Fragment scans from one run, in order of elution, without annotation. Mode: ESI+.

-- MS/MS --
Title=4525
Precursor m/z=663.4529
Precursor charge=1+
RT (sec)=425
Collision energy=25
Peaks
86.096 [2.4%]
184.073 [72.7%]
185.076 [22.8%]
186.077 [10.8%]
383.140 [2.3%]
439.202 [19.7%]
495.265 [100.0%]
551.327 [76.1%]
607.389 [41.9%]
663.448 [13.6%]

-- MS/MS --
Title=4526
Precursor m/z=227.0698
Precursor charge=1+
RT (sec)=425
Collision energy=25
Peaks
84.960 [16.2%]
90.977 [100.0%]
102.970 [2.3%]
125.986 [7.7%]
143.996 [12.8%]
158.964 [16.5%]
162.007 [2.0%]
163.027 [4.1%]
167.012 [3.0%]

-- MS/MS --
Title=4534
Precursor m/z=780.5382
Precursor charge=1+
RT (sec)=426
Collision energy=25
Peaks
86.097 [4.2%]
184.073 [100.0%]
186.078 [2.4%]
222.089 [3.6%]

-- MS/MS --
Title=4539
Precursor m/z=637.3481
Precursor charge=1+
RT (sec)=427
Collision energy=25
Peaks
90.977 [1.6%]
148.841 [0.7%]
184.074 [5.6%]
185.076 [0.9%]
220.935 [0.9%]
226.950 [0.9%]
288.922 [1.5%]
301.822 [1.3%]
489.260 [5.5%]
581.241 [1.5%]
637.348 [100.0%]

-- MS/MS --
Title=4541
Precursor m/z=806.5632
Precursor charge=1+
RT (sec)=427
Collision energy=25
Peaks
86.097 [4.0%]
184.073 [100.0%]
788.558 [2.1%]
806.570 [3.7%]

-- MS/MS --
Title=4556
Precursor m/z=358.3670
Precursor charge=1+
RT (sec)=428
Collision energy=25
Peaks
80.948 [0.9%]
90.977 [4.2%]
161.018 [0.7%]
164.919 [0.6%]
168.963 [0.7%]
218.086 [0.6%]
220.934 [1.7%]
221.937 [0.6%]
289.924 [0.6%]
290.974 [0.6%]
298.877 [2.7%]
316.888 [0.6%]
339.906 [0.6%]
358.367 [100.0%]

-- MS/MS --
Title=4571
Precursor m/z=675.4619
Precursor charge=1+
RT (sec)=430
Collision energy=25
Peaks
183.091 [42.8%]
184.073 [20.0%]
210.078 [2.9%]
211.086 [100.0%]
227.154 [9.1%]
253.133 [40.6%]
405.325 [8.3%]
423.336 [4.4%]
437.233 [3.4%]

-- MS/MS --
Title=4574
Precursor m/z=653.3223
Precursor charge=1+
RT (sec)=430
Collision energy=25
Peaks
90.977 [54.1%]
119.086 [29.9%]
184.073 [51.3%]
212.246 [24.2%]
213.269 [24.4%]
262.254 [37.9%]
263.255 [41.8%]
301.836 [85.4%]
323.146 [20.8%]
653.322 [100.0%]

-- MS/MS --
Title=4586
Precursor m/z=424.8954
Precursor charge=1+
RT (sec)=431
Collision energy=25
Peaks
80.948 [3.4%]
83.086 [2.7%]
89.060 [2.3%]
90.977 [52.8%]
95.086 [4.1%]
113.060 [2.3%]
158.964 [3.1%]
220.934 [100.0%]
239.149 [3.6%]
288.921 [72.5%]
301.829 [4.8%]
356.848 [3.6%]
357.147 [3.1%]

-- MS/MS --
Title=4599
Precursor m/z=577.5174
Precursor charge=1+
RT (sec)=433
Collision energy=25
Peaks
81.070 [14.6%]
83.086 [13.9%]
85.101 [6.8%]
90.977 [4.3%]
95.086 [20.0%]
97.101 [12.6%]
109.101 [15.1%]
111.117 [4.6%]
121.101 [6.9%]
123.116 [6.5%]
135.117 [4.6%]
137.132 [3.3%]
149.132 [3.3%]
184.073 [10.2%]
214.127 [3.4%]
239.095 [4.4%]
239.237 [7.8%]
247.240 [2.5%]
265.253 [8.5%]
288.921 [4.6%]
301.818 [3.7%]
577.515 [100.0%]

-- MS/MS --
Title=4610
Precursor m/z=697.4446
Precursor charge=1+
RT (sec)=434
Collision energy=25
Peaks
86.096 [2.8%]
90.976 [4.0%]
146.981 [5.7%]
183.091 [4.0%]
184.072 [4.9%]
208.086 [4.3%]
213.837 [8.6%]
288.917 [4.1%]
293.124 [16.0%]
295.101 [2.7%]
295.998 [3.0%]
301.817 [4.2%]
301.851 [3.4%]
354.315 [2.7%]
376.169 [13.4%]
377.172 [5.3%]
405.325 [20.2%]
419.221 [67.8%]
514.458 [13.4%]
563.027 [3.3%]
638.453 [16.2%]
697.437 [100.0%]

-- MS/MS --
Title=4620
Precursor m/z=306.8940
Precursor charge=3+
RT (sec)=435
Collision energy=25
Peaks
90.977 [100.0%]
121.102 [2.1%]
158.964 [8.0%]
214.045 [3.1%]
216.899 [7.6%]
238.907 [22.9%]
260.888 [7.1%]
266.893 [2.8%]
275.201 [2.9%]
289.180 [10.1%]
301.837 [3.2%]

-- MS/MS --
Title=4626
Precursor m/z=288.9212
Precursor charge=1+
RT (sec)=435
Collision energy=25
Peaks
90.977 [100.0%]
220.934 [58.6%]

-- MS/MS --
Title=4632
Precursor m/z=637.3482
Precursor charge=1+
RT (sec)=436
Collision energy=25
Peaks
80.948 [1.8%]
82.944 [1.5%]
86.097 [1.7%]
90.977 [3.9%]
129.031 [1.2%]
184.073 [49.2%]
185.077 [9.4%]
301.843 [1.8%]
313.051 [1.5%]
327.402 [1.5%]
337.184 [1.6%]
383.391 [1.2%]
489.262 [4.6%]
581.233 [2.4%]
637.348 [100.0%]

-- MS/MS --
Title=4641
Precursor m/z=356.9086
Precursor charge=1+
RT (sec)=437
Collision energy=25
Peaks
90.977 [60.4%]
158.964 [3.8%]
220.934 [100.0%]
287.008 [2.1%]
288.921 [45.3%]

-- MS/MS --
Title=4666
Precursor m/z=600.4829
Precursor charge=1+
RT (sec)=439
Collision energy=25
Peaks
80.948 [3.5%]
89.060 [8.2%]
90.977 [5.6%]
133.085 [5.9%]
177.112 [3.4%]
220.934 [3.1%]
256.263 [100.0%]
283.263 [8.0%]
300.289 [93.3%]
301.823 [3.4%]
383.314 [3.2%]
538.518 [53.6%]
540.428 [9.8%]

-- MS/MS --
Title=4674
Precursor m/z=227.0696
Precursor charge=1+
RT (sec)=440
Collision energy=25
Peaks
84.960 [17.4%]
90.977 [100.0%]
102.970 [2.6%]
125.096 [2.5%]
125.986 [8.4%]
143.996 [14.4%]
158.964 [16.1%]
163.027 [4.8%]
167.013 [2.5%]
189.112 [2.0%]

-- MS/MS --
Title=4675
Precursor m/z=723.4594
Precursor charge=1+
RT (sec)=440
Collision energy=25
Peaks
183.092 [3.9%]
184.073 [6.7%]
208.086 [3.4%]
213.911 [2.4%]
293.125 [20.0%]
301.837 [2.0%]
376.167 [12.5%]
377.175 [8.4%]
419.222 [77.4%]
431.341 [20.5%]
723.458 [100.0%]

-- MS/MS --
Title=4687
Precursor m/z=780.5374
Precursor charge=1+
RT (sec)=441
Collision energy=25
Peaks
86.097 [4.9%]
146.981 [2.2%]
184.073 [100.0%]
222.088 [5.6%]
354.132 [2.2%]
550.351 [2.3%]
597.480 [3.1%]
721.481 [3.2%]

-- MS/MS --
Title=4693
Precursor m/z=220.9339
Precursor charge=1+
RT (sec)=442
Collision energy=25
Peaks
90.977 [100.0%]
161.132 [2.5%]

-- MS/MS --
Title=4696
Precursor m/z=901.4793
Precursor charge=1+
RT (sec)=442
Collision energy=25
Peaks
268.979 [2.1%]
286.990 [100.0%]
305.000 [4.4%]
483.185 [2.5%]
575.502 [4.6%]
781.406 [3.0%]
901.474 [74.9%]

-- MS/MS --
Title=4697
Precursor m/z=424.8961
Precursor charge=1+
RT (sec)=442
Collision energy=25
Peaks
80.948 [2.7%]
85.101 [2.2%]
90.977 [49.9%]
95.086 [4.2%]
96.922 [2.3%]
102.128 [2.3%]
113.060 [2.1%]
133.085 [2.3%]
158.964 [4.2%]
220.934 [100.0%]
239.149 [2.8%]
288.921 [70.9%]
301.804 [2.3%]
301.840 [5.3%]
357.146 [2.3%]
374.859 [2.9%]

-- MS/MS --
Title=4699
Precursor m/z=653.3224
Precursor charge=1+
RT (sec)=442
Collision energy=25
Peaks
90.977 [17.6%]
98.945 [14.8%]
119.086 [100.0%]
146.982 [15.5%]
184.073 [18.6%]
241.291 [14.9%]
242.832 [17.5%]
288.921 [16.8%]
301.825 [22.1%]
366.857 [15.6%]
442.477 [14.6%]
653.317 [61.4%]

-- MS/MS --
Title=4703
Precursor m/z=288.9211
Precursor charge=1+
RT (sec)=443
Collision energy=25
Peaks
90.977 [100.0%]
220.934 [58.0%]

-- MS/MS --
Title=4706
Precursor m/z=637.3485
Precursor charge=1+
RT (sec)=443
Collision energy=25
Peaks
86.097 [2.5%]
184.073 [100.0%]
185.077 [19.5%]
489.262 [4.4%]
637.350 [92.6%]

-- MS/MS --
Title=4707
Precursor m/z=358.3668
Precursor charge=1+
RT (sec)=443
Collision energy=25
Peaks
90.977 [4.0%]
119.020 [0.5%]
161.019 [0.9%]
164.918 [0.6%]
168.964 [1.2%]
174.935 [0.5%]
220.934 [1.8%]
221.938 [1.2%]
289.925 [1.0%]
298.877 [2.8%]
298.915 [0.7%]
301.814 [1.1%]
316.888 [0.6%]
340.356 [0.7%]
358.367 [100.0%]

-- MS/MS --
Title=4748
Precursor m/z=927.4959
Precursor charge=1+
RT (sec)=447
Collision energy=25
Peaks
268.978 [2.8%]
286.990 [100.0%]
301.842 [2.9%]
305.001 [3.9%]
483.186 [2.8%]
807.424 [3.6%]
927.494 [70.0%]

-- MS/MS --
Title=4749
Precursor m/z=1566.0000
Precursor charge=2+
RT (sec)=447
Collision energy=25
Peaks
86.097 [9.1%]
141.102 [7.9%]
301.813 [8.0%]
301.853 [6.8%]
308.196 [13.3%]
325.223 [7.4%]
366.139 [7.6%]
421.280 [19.7%]
492.318 [12.2%]
534.362 [13.5%]
605.398 [23.3%]
676.431 [23.5%]
677.438 [8.9%]
747.475 [16.1%]
748.477 [12.3%]
775.503 [7.5%]
776.507 [9.0%]
846.541 [23.0%]
847.547 [15.1%]
959.622 [13.6%]
960.621 [8.9%]
1565.977 [100.0%]

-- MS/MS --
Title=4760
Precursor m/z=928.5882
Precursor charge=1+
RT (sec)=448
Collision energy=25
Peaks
81.070 [2.8%]
95.086 [3.6%]
109.101 [2.6%]
214.019 [2.6%]
268.978 [2.3%]
286.989 [100.0%]
287.993 [14.9%]
301.823 [2.2%]
305.000 [4.5%]
337.273 [2.9%]
339.289 [19.0%]
623.502 [45.1%]
808.433 [5.1%]

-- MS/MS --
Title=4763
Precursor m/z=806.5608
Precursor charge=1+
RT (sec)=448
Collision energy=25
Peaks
86.097 [4.0%]
184.073 [100.0%]
623.492 [2.2%]
747.489 [2.1%]
788.561 [3.8%]
806.549 [2.5%]

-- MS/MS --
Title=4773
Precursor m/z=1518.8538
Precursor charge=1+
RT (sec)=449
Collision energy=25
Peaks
84.045 [3.8%]
86.097 [5.4%]
104.107 [4.5%]
126.055 [15.1%]
138.055 [15.8%]
144.066 [19.8%]
168.065 [12.0%]
186.076 [63.5%]
204.086 [100.0%]
215.067 [4.2%]
215.088 [3.1%]
252.268 [3.6%]
264.268 [49.5%]
274.091 [14.4%]
292.101 [4.7%]
301.839 [3.9%]
366.139 [83.9%]
502.499 [11.1%]
520.422 [4.8%]
520.507 [44.5%]
682.557 [12.4%]
844.613 [5.9%]

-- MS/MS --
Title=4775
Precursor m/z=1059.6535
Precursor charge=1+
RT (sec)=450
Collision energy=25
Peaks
86.096 [0.5%]
301.838 [1.8%]
370.943 [0.8%]
568.184 [0.5%]
856.573 [5.9%]
865.499 [0.7%]
1059.652 [100.0%]

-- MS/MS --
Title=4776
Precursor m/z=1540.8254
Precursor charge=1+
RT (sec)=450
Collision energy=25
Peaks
388.121 [2.6%]
884.604 [12.6%]
1249.737 [100.0%]
1540.820 [5.0%]

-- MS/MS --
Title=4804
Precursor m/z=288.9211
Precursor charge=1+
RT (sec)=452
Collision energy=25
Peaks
90.977 [100.0%]
220.934 [59.9%]
288.921 [2.2%]

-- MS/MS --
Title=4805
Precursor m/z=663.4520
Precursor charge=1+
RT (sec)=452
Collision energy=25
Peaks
86.097 [2.3%]
184.073 [100.0%]
185.076 [16.2%]
439.202 [11.6%]
495.265 [55.2%]
551.327 [42.4%]
607.389 [25.8%]

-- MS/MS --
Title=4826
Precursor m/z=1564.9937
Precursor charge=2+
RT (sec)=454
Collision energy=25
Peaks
86.097 [24.2%]
141.102 [30.8%]
301.826 [31.9%]
308.195 [45.4%]
379.232 [31.4%]
421.279 [63.7%]
492.316 [51.5%]
534.365 [62.2%]
605.403 [75.8%]
676.436 [97.9%]
677.439 [25.3%]
747.475 [69.5%]
748.474 [28.6%]
775.506 [38.5%]
798.379 [25.3%]
846.541 [100.0%]
847.547 [30.4%]
888.586 [23.1%]
959.620 [51.0%]
960.621 [24.5%]
1072.707 [25.8%]
1564.991 [62.1%]

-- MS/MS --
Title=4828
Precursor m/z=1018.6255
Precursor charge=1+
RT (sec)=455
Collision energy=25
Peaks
856.573 [9.8%]
1018.625 [100.0%]

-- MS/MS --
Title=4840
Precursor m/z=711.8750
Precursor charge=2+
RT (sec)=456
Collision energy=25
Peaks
86.097 [2.8%]
132.987 [3.3%]
146.982 [2.9%]
184.073 [100.0%]
226.068 [2.8%]
336.066 [27.9%]
529.424 [3.3%]
653.412 [3.2%]
702.868 [3.9%]
703.371 [2.3%]
711.875 [34.5%]
1087.684 [18.8%]
1088.687 [8.7%]

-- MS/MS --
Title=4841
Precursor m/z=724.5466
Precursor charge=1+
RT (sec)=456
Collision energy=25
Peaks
86.097 [4.0%]
146.981 [5.6%]
184.073 [100.0%]
519.440 [2.1%]
541.421 [7.5%]
665.413 [4.0%]

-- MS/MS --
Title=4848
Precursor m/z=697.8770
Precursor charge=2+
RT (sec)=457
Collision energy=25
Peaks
86.097 [12.2%]
186.076 [17.9%]
204.086 [18.6%]
264.268 [100.0%]
283.572 [12.7%]
302.054 [17.0%]
363.059 [13.3%]
381.070 [11.2%]
441.784 [27.8%]
450.789 [13.7%]
464.107 [10.7%]
514.459 [48.1%]
515.461 [10.5%]
518.491 [9.1%]
520.507 [19.1%]
543.323 [93.9%]
543.825 [44.4%]
552.328 [47.8%]
552.830 [23.5%]
566.139 [12.0%]
638.450 [56.6%]
639.457 [15.9%]

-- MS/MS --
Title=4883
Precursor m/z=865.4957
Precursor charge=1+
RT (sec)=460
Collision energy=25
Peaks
184.073 [9.5%]
286.990 [3.1%]
301.831 [1.5%]
463.219 [43.9%]
481.230 [1.7%]
509.203 [69.2%]
527.215 [2.6%]
865.493 [100.0%]

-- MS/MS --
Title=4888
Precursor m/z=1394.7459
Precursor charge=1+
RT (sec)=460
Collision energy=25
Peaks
261.028 [24.5%]
279.038 [38.6%]
302.054 [6.1%]
321.049 [12.4%]
380.247 [7.8%]
398.073 [3.1%]
434.257 [2.7%]
452.265 [3.8%]
464.107 [47.3%]
464.262 [3.2%]
482.116 [2.5%]
542.299 [66.4%]
644.333 [4.6%]
662.343 [4.1%]
780.529 [4.8%]
847.411 [3.4%]
882.558 [4.9%]
900.570 [24.6%]
1037.617 [9.2%]
1087.684 [28.2%]
1103.656 [100.0%]
1394.747 [12.9%]

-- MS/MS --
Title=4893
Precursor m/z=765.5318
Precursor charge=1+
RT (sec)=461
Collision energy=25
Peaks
122.071 [3.4%]
123.079 [1.5%]
184.073 [23.2%]
185.077 [3.4%]
219.174 [9.1%]
226.068 [2.0%]
265.111 [1.1%]
301.824 [2.7%]
311.258 [1.2%]
336.066 [6.4%]
337.067 [1.6%]
339.290 [1.3%]
408.293 [1.9%]
409.172 [9.2%]
435.188 [5.1%]
437.203 [4.0%]
463.218 [10.6%]
529.358 [3.4%]
547.367 [6.1%]
697.526 [1.8%]
737.532 [1.4%]
765.543 [100.0%]

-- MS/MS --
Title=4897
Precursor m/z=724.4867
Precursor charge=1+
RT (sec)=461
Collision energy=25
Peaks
86.097 [25.2%]
104.107 [3.5%]
146.981 [48.8%]
184.073 [100.0%]
185.076 [8.9%]
186.077 [4.6%]
264.267 [2.9%]
413.202 [2.1%]
519.440 [22.7%]
541.421 [97.4%]
656.460 [2.2%]
665.289 [2.4%]
665.413 [50.7%]
724.484 [51.2%]

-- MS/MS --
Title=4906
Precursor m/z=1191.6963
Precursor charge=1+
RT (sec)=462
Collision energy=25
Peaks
261.027 [7.0%]
279.038 [9.8%]
321.048 [2.7%]
380.246 [2.4%]
542.299 [12.6%]
722.552 [3.3%]
884.604 [100.0%]
900.575 [7.1%]
1147.701 [2.7%]
1191.680 [27.5%]

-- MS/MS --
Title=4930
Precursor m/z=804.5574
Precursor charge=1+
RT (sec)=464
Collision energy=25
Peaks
86.097 [4.4%]
184.073 [100.0%]
339.289 [6.5%]
340.292 [5.9%]
621.497 [3.2%]
804.549 [6.2%]

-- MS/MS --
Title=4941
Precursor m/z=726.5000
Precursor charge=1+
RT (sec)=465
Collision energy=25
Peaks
86.097 [4.1%]
146.982 [2.7%]
184.073 [100.0%]
543.426 [4.1%]
667.421 [2.9%]
726.501 [10.2%]

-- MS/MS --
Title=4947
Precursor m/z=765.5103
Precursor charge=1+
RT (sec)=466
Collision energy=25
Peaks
86.097 [15.4%]
104.107 [3.4%]
146.981 [9.8%]
184.073 [15.2%]
185.076 [2.4%]
274.029 [4.5%]
292.040 [7.5%]
437.203 [2.6%]
484.447 [3.9%]
514.458 [84.9%]
638.450 [100.0%]
697.523 [83.9%]

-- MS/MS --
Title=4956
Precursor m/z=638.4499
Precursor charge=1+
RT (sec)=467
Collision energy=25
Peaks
146.981 [18.6%]
474.466 [3.4%]
492.477 [2.2%]
514.458 [100.0%]
638.450 [57.2%]

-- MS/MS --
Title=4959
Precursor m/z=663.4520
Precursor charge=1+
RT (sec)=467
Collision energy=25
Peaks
86.097 [2.1%]
184.073 [88.2%]
185.076 [14.5%]
383.141 [2.1%]
439.202 [18.2%]
495.265 [100.0%]
551.327 [73.5%]
607.390 [42.3%]
663.450 [11.4%]

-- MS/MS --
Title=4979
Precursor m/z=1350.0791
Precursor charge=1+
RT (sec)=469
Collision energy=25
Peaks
86.097 [2.6%]
184.073 [100.0%]
675.542 [9.8%]

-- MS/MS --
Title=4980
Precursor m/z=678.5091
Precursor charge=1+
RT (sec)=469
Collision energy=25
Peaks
86.097 [3.0%]
184.073 [100.0%]
185.076 [18.4%]
186.077 [16.0%]
187.081 [2.4%]
678.505 [2.8%]

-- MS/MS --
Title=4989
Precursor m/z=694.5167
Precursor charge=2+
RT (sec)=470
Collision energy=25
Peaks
86.096 [18.4%]
104.107 [4.3%]
184.073 [12.8%]
236.237 [2.6%]
252.231 [5.8%]
280.263 [6.4%]
419.243 [2.5%]
448.781 [19.5%]
449.282 [6.4%]
474.466 [36.3%]
475.469 [7.0%]
492.477 [41.3%]
493.480 [8.4%]
602.983 [2.2%]
654.415 [8.0%]
655.420 [2.0%]
664.979 [32.2%]
665.480 [21.3%]
694.516 [100.0%]
778.410 [6.4%]
837.481 [57.6%]
838.484 [14.3%]

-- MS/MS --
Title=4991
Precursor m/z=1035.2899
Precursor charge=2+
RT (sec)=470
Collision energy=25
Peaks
86.097 [14.1%]
104.107 [3.5%]
146.981 [6.0%]
184.073 [5.0%]
198.088 [2.2%]
514.459 [50.6%]
515.462 [18.3%]
638.450 [83.9%]
639.454 [32.6%]
640.461 [3.9%]
697.524 [100.0%]
698.527 [44.9%]
699.529 [4.6%]
1372.070 [3.7%]
1373.067 [4.9%]

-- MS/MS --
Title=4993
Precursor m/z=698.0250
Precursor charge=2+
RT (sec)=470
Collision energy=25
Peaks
86.097 [25.1%]
146.981 [17.2%]
474.466 [2.0%]
492.477 [2.3%]
514.458 [98.8%]
515.462 [45.2%]
638.450 [100.0%]
639.453 [56.3%]

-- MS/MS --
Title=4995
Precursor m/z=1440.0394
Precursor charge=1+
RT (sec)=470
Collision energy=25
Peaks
86.096 [15.1%]
104.107 [6.2%]
146.981 [5.1%]
184.073 [3.2%]
198.088 [2.8%]
514.458 [45.9%]
515.463 [2.4%]
638.450 [76.1%]
639.452 [2.9%]
697.523 [100.0%]
698.526 [3.0%]
1372.055 [9.9%]

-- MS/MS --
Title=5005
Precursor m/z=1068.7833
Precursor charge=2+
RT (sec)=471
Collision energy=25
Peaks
86.097 [17.2%]
104.107 [13.2%]
146.981 [7.2%]
184.073 [8.5%]
301.811 [2.6%]
301.847 [2.6%]
514.458 [43.8%]
515.464 [13.3%]
638.451 [72.4%]
639.453 [25.7%]
640.455 [3.1%]
697.523 [100.0%]
698.528 [41.1%]
699.530 [4.4%]
700.478 [2.8%]
1372.047 [5.3%]
1373.054 [3.5%]

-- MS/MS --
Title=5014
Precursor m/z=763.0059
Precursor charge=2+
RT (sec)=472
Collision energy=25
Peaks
86.097 [10.2%]
104.107 [5.6%]
184.073 [100.0%]
185.077 [8.1%]
290.007 [6.8%]
450.297 [13.9%]
451.301 [6.3%]
495.441 [4.0%]
496.446 [3.3%]
514.458 [9.9%]
515.467 [3.4%]
534.248 [7.6%]
535.253 [4.5%]
638.449 [12.7%]
639.453 [5.1%]
697.523 [10.2%]
698.527 [5.1%]
716.452 [7.3%]
717.456 [9.3%]
759.496 [4.6%]
781.474 [8.9%]
782.478 [4.8%]

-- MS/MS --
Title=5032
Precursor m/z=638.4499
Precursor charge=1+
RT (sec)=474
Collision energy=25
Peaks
146.981 [17.8%]
474.466 [3.5%]
492.476 [2.1%]
514.458 [100.0%]
638.450 [58.2%]

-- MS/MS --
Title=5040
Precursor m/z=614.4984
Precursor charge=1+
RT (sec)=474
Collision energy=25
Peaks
89.060 [0.9%]
133.085 [1.1%]
312.325 [34.7%]
614.498 [100.0%]

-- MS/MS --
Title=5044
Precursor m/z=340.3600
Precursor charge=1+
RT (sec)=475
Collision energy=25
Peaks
81.070 [1.1%]
83.086 [1.5%]
84.089 [0.6%]
88.076 [0.9%]
95.086 [1.7%]
96.089 [0.6%]
97.101 [1.2%]
102.092 [0.7%]
107.086 [0.5%]
109.101 [0.9%]
111.117 [0.6%]
121.101 [0.8%]
122.105 [0.6%]
135.117 [0.7%]
136.120 [0.6%]
248.245 [0.5%]
299.061 [0.9%]
301.831 [1.3%]
340.356 [100.0%]

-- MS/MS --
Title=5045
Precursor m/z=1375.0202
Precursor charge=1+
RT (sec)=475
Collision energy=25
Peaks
86.097 [21.3%]
104.107 [2.8%]
146.981 [29.7%]
198.088 [6.4%]
204.086 [3.1%]
450.298 [2.0%]
495.439 [10.0%]
514.458 [63.5%]
517.421 [20.0%]
638.450 [90.3%]
639.453 [2.5%]
641.413 [25.7%]
697.523 [100.0%]
698.523 [2.9%]
700.487 [62.6%]
1375.025 [8.6%]

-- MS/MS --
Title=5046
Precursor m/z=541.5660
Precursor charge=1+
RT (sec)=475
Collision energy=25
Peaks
256.263 [97.8%]
284.294 [74.8%]
312.325 [100.0%]
541.565 [68.6%]

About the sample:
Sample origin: Homo sapiens
Acquired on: ABI Sciex 6600 TripleTOF
Sample: genotype: circLARP2 knockout; strain: PLC/PRF/5 (PLC) hepatocellular carcinoma cell line; material: Cultured cells; chromatography: HILIC; ACQUITY UPLC BEH Amide (100 x 2.1mm,1.7um)
Study: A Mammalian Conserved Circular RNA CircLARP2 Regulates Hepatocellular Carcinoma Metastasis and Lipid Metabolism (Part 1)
